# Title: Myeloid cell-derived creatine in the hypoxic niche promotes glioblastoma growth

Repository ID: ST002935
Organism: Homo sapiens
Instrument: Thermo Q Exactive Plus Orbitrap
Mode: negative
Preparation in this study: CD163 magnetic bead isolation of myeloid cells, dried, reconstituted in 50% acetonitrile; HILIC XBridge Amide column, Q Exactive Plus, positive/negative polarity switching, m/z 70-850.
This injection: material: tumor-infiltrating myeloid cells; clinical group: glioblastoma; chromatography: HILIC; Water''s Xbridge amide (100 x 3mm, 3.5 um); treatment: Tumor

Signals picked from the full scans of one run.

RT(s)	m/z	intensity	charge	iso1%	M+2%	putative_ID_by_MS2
649	850.0307	1.1e6	2	72	-
649	305.0087	1.0e6	-	-	-
649	305.0416	8.9e5	-	-	-
649	387.0005	7.0e5	-	-	-
649	76.2577	4.7e5	-	-	-
649	141.0012	4.6e5	-	-	-
651	305.0233	1.5e8	-	-	-
651	387.0266	9.4e7	1	11	-
651	469.0297	5.2e7	1	13	-
651	119.0350	2.0e7	-	-	-
651	633.0383	1.8e7	1	18	-
651	141.0115	5.2e6	-	-	-
651	263.0126	5.1e6	-	-	-
651	345.0161	4.9e6	-	-	-
651	615.9983	1.6e6	-	-	-
651	223.0087	1.2e6	-	-	-
651	61.2283	1.0e6	-	-	-
651	739.5051	6.3e5	2	124	-
651	797.5487	5.7e5	-	-	-
651	222.9292	4.8e5	-	-	-
651	635.0180	4.8e5	-	-	-
652	715.0426	1.0e7	1	24	6
652	225.0241	2.4e6	-	-	-
652	809.0268	1.3e6	2	72	-
652	838.0508	1.0e6	-	-	-
652	567.0081	1.0e6	-	-	-
652	727.5249	8.8e5	-	-	-
652	657.5008	8.5e5	-	-	-
652	70.3402	6.3e5	-	-	-
652	197.0489	4.6e5	-	-	-
652	304.8780	3.3e5	-	-	-
654	140.8392	1.5e6	-	-	-
654	141.0294	9.1e5	-	-	-
654	731.0162	3.9e5	-	-	-
654	265.0749	3.3e5	-	-	-
656	264.0160	3.9e5	-	-	-
658	328.9844	4.4e5	-	-	-
660	239.0774	5.0e6	1	9	-
660	179.0563	1.9e6	-	-	-
660	112.0516	1.1e6	-	-	-
660	246.9812	4.4e5	-	-	-
662	215.0329	3.3e6	-	-	-
662	99.0062	2.4e6	-	-	-
662	132.0304	1.3e6	-	-	-
662	217.0299	9.0e5	-	-	-
662	122.0224	8.7e5	-	-	-
662	172.9580	4.4e5	-	-	-
662	283.0288	4.3e5	-	-	-
662	142.9960	4.1e5	-	-	-
662	236.0153	2.9e5	-	-	-
666	83.0254	7.0e5	-	-	-
674	89.0247	4.4e6	-	-	-
676	133.0143	6.8e5	1	8	-	C4H5O5-
680	99.0062	1.4e6	-	-	-
686	119.0350	2.8e7	-	-	-
686	89.0247	4.8e6	-	-	-
686	92.0346	2.3e6	-	-	-
686	346.0563	1.3e6	1	10	-	C10H13N5O7P-
688	116.0717	1.5e6	-	-	-	C5H10NO2-
688	128.0354	1.1e6	-	-	-
688	354.9942	7.5e5	1	22	67
688	111.0200	3.9e5	-	-	-
692	112.0516	9.9e5	-	-	-
694	96.9696	1.7e6	-	-	-
694	352.9974	1.4e6	-	-	-
696	88.0406	2.7e6	-	-	-
700	606.0752	3.3e5	1	18	-
706	99.0062	7.3e5	-	-	-
706	98.9667	5.9e5	-	-	-
710	96.9696	1.7e6	-	-	-
710	344.0063	9.9e5	1	9	-
712	201.0256	2.1e6	-	-	-
714	130.0874	2.1e6	-	-	-
714	98.9667	6.4e5	-	-	-
716	89.0247	4.5e6	-	-	-
718	92.0346	2.3e6	-	-	-
718	165.0194	1.9e6	1	10	-
718	217.0031	1.3e6	1	7	-
718	96.9599	6.7e5	-	-	-
718	347.0404	6.1e5	1	16	-	Inosine-5'-monophosphate, C10H13N4O8P [M-H]-
720	96.9695	1.5e7	-	-	-
720	61.0180	2.2e6	-	-	-
720	133.0143	1.5e6	-	-	-	C4H5O5-
720	351.0128	6.3e5	1	13	-
722	329.0307	8.8e6	1	10	2
722	313.0530	2.9e6	1	18	12
722	389.0517	7.9e5	1	15	-
724	78.9593	3.2e6	-	-	-
724	96.9601	1.9e6	-	-	-
724	194.9373	1.4e6	-	-	-
724	378.0195	4.0e5	-	-	-
724	448.9896	3.4e5	-	-	-
726	60.0171	3.8e6	-	-	-
726	164.0117	3.2e6	2	11	-
726	178.9728	2.7e6	1	4	-
726	61.0180	2.0e6	1	5	-
728	291.0835	1.1e7	-	-	-
728	427.0079	3.7e6	1	10	2
728	389.0612	2.9e6	1	12	-
728	216.9285	2.0e6	-	-	-
728	174.9470	1.3e6	-	-	-
728	411.0304	1.1e6	1	20	-
728	232.9024	7.3e5	-	-	-
728	96.9661	6.2e5	-	-	-
728	96.9609	5.3e5	-	-	-
728	96.9737	4.5e5	-	-	-
728	509.0067	3.5e5	1	24	-
728	96.9436	3.5e5	-	-	-
729	96.9694	9.3e7	-	-	-
729	194.9466	4.1e7	1	0	2
729	292.9235	1.1e7	-	-	-
729	176.9361	8.2e6	-	-	-
729	60.0171	3.5e6	-	-	-
729	390.9008	1.7e6	-	-	-
729	314.9056	1.4e6	-	-	-
729	524.9841	1.3e6	1	12	-
729	412.8828	1.0e6	-	-	-
729	98.9737	7.5e5	-	-	-
729	132.9464	6.2e5	-	-	-
729	622.9641	3.2e5	-	-	-
729	510.8605	3.0e5	-	-	-
729	488.8776	2.9e5	-	-	-
729	254.9589	2.9e5	-	-	-
731	194.9539	3.4e5	-	-	-
733	96.9731	5.1e5	-	-	-
735	330.8796	4.4e5	-	-	-
737	92.0346	2.3e6	-	-	-
745	96.9946	3.1e5	-	-	-
747	278.9497	4.3e5	-	-	-
749	254.9134	6.3e5	-	-	-
751	120.0383	1.2e6	-	-	-
753	60.0171	3.7e6	-	-	-
753	184.9858	4.4e5	-	-	-
755	88.0406	2.8e6	-	-	-
757	92.0346	2.3e6	-	-	-
757	74.0249	5.5e5	-	-	-
757	290.9678	4.1e5	-	-	-
759	60.0171	3.4e6	-	-	-
759	114.0560	1.5e6	-	-	-
759	166.9752	1.1e6	-	-	-
759	264.9520	3.3e5	-	-	-
763	88.0406	2.8e6	-	-	-
765	60.0171	3.7e6	-	-	-
773	88.0407	2.8e6	-	-	-
773	61.0180	2.2e6	-	-	-
773	116.0717	1.5e6	-	-	-	C5H10NO2-
775	112.0516	8.8e5	-	-	-
775	73.0296	3.9e5	-	-	-
781	112.0516	8.8e5	-	-	-
783	128.0354	1.1e6	-	-	-
791	119.0350	2.7e7	-	-	-
791	89.0247	4.9e6	-	-	-
791	130.0874	2.1e6	-	-	-	C6H12NO2-
795	96.9694	1.7e7	-	-	-
795	60.0171	3.6e6	-	-	-
795	114.0561	1.4e6	-	-	-	C5H8NO2-
797	92.0346	2.6e6	-	-	-
797	120.0385	1.3e6	-	-	-
797	402.9956	3.1e5	-	-	-	C9H14N2O12P2 [M-H]-
801	191.0199	7.9e6	1	7	-	Citric acid, C6H8O7 [M-H]-
801	60.0171	3.7e6	-	-	-
805	89.0247	4.8e6	-	-	-
807	119.0350	2.8e7	-	-	-
807	130.0874	2.0e6	-	-	-	C6H12NO2-
816	120.0383	1.2e6	-	-	-
818	320.0628	3.6e6	1	12	2
818	302.0521	4.7e5	-	-	-
820	89.0246	4.4e6	-	-	-
820	112.0517	9.3e5	-	-	-
822	140.0119	2.2e6	-	-	-
823	128.0354	1.1e6	-	-	-
834	114.0561	1.5e6	-	-	-	C5H8NO2-
834	120.0383	1.1e6	-	-	-
834	74.0249	5.6e5	-	-	-
836	130.0874	2.1e6	-	-	-	C6H12NO2-
836	116.0717	1.5e6	-	-	-	C5H10NO2-
838	119.0350	2.7e7	1	5	-
840	60.0171	3.7e6	-	-	-
840	61.0180	2.1e6	-	-	-
840	128.0354	1.1e6	-	-	-
840	133.0143	6.6e5	-	-	-	Malic acid, C4H6O5 [M-H]-
840	134.0473	5.3e5	-	-	-	C5H4N5-
842	92.0346	2.6e6	-	-	-
842	61.9883	7.1e5	-	-	-
850	61.0180	1.9e6	-	-	-
856	60.0171	3.5e6	-	-	-
858	61.0180	2.1e6	-	-	-
858	130.0874	2.0e6	-	-	-
858	116.0717	1.4e6	-	-	-	C5H10NO2-
862	61.9883	7.9e5	-	-	-
866	96.9695	7.9e6	-	-	-
866	116.0717	1.4e6	-	-	-	C5H10NO2-
868	119.0350	2.8e7	-	-	-
868	61.0180	2.1e6	-	-	-
868	130.0874	2.0e6	-	-	-
868	305.0690	3.0e5	-	-	-
872	61.9883	8.0e5	-	-	-
874	92.0346	2.5e6	-	-	-
874	128.0354	1.1e6	-	-	-
878	61.0180	2.0e6	-	-	-
880	92.0346	2.3e6	-	-	-
884	119.0350	2.6e7	-	-	-
884	116.0717	1.3e6	-	-	-
886	130.0874	2.0e6	-	-	-
886	112.0517	9.3e5	-	-	-
888	60.0171	3.6e6	-	-	-
890	92.0346	2.5e6	-	-	-
890	61.9883	7.9e5	-	-	-
890	98.9667	6.1e5	-	-	-
890	173.1045	2.9e5	1	8	-
900	60.0172	2.9e6	-	-	-
900	116.0717	1.4e6	-	-	-	C5H10NO2-
900	128.0354	1.1e6	-	-	-
902	119.0350	2.6e7	1	0	-
906	92.0346	2.4e6	-	-	-
908	145.0983	3.8e5	-	-	-
916	96.9695	5.9e6	-	-	-
916	61.0182	2.2e6	-	-	-
918	116.0718	1.4e6	-	-	-	C5H10NO2-
924	119.0350	2.7e7	-	-	-
926	89.0247	5.1e6	-	-	-
926	61.0180	2.1e6	-	-	-
928	88.0406	2.7e6	-	-	-
928	74.0249	5.2e5	-	-	-
938	60.0171	3.3e6	-	-	-
938	130.0874	2.0e6	-	-	-
938	61.0182	1.9e6	-	-	-
942	96.9695	5.2e6	-	-	-
946	130.0874	1.9e6	-	-	-
950	112.0518	8.4e5	-	-	-
952	119.0350	2.5e7	1	5	-
954	116.0717	1.4e6	-	-	-	C5H10NO2-
956	130.0874	2.0e6	-	-	-	C6H12NO2-
958	96.9695	4.6e6	-	-	-
960	89.0247	5.0e6	-	-	-
966	92.0346	2.7e6	-	-	-
966	74.0249	4.9e5	-	-	-
968	61.9882	8.5e5	-	-	-
970	119.0350	2.7e7	-	-	-
970	89.0247	5.4e6	-	-	-
970	88.0406	2.6e6	-	-	-
970	130.0874	2.0e6	-	-	-	C6H12NO2-
970	116.0717	1.5e6	-	-	-	C5H10NO2-
970	112.0516	8.3e5	-	-	-
972	96.9695	4.5e6	-	-	-
978	60.0171	3.5e6	1	2	-
984	61.9882	8.5e5	-	-	-
986	130.0874	1.9e6	-	-	-	C6H12NO2-
986	112.0516	8.2e5	-	-	-
988	96.9695	4.1e6	-	-	-
988	61.0180	2.1e6	-	-	-
988	74.0248	4.6e5	-	-	-
992	61.9882	8.0e5	-	-	-
996	60.0171	3.1e6	-	-	-
1000	61.9883	8.6e5	-	-	-
1004	130.0874	2.0e6	-	-	-	C6H12NO2-
1006	60.0171	3.4e6	-	-	-
1006	88.0406	2.5e6	-	-	-
1008	92.0346	2.7e6	-	-	-
1008	114.0560	1.3e6	-	-	-	C5H8NO2-
1008	128.0354	1.2e6	-	-	-
1022	130.0874	2.0e6	-	-	-	C6H12NO2-
1022	114.0560	1.3e6	-	-	-	C5H8NO2-
1024	89.0247	5.1e6	-	-	-
1026	88.0406	2.4e6	-	-	-
1026	116.0717	1.5e6	-	-	-	C5H10NO2-
1026	128.0353	1.1e6	-	-	-
1026	74.0249	5.1e5	-	-	-
1028	119.0350	2.7e7	1	5	-
1028	96.9695	3.8e6	-	-	-
1032	114.0560	1.2e6	-	-	-	C5H8NO2-
1044	96.9695	3.5e6	-	-	-
1044	120.0383	1.2e6	-	-	-
1044	112.0516	7.9e5	-	-	-
1044	98.9667	6.2e5	-	-	-
1046	114.0560	1.3e6	-	-	-	C5H8NO2-
1048	60.0171	3.5e6	-	-	-
1048	92.0346	2.6e6	-	-	-
1048	88.0406	2.4e6	-	-	-
1052	61.9882	7.1e5	-	-	-
1056	89.0246	5.2e6	-	-	-
1056	60.0171	3.5e6	-	-	-
1056	134.0473	4.7e5	-	-	-	C5H4N5-
1062	92.0346	2.8e6	-	-	-
1062	130.0874	2.0e6	-	-	-	C6H12NO2-
1062	114.0560	1.3e6	-	-	-
1062	112.0516	7.7e5	-	-	-
1064	96.9695	3.3e6	-	-	-
1064	88.0406	2.4e6	-	-	-
1066	60.0171	3.5e6	-	-	-
1076	96.9695	3.8e6	-	-	-
1076	130.0874	1.8e6	-	-	-	C6H12NO2-
1082	119.0350	2.7e7	-	-	-
1084	96.9695	3.2e6	-	-	-
1086	114.0560	1.1e6	-	-	-
1086	61.9882	9.9e5	-	-	-
1090	88.0406	2.1e6	-	-	-
1090	134.0473	3.9e5	-	-	-	C5H4N5-
1092	119.0350	2.7e7	-	-	-
1094	92.0346	2.8e6	-	-	-
1102	89.0247	5.4e6	-	-	-
1104	96.9695	3.1e6	-	-	-
1106	134.0473	4.2e5	-	-	-	C5H4N5-
1108	116.0719	1.1e6	-	-	-	C5H10NO2-
1112	89.0247	5.2e6	-	-	-
1112	130.0874	1.6e6	-	-	-
1114	96.9695	3.5e6	-	-	-
1122	60.0171	3.1e6	-	-	-
1122	92.0346	2.9e6	-	-	-
1124	61.9883	1.2e6	-	-	-
1130	89.0247	5.7e6	-	-	-
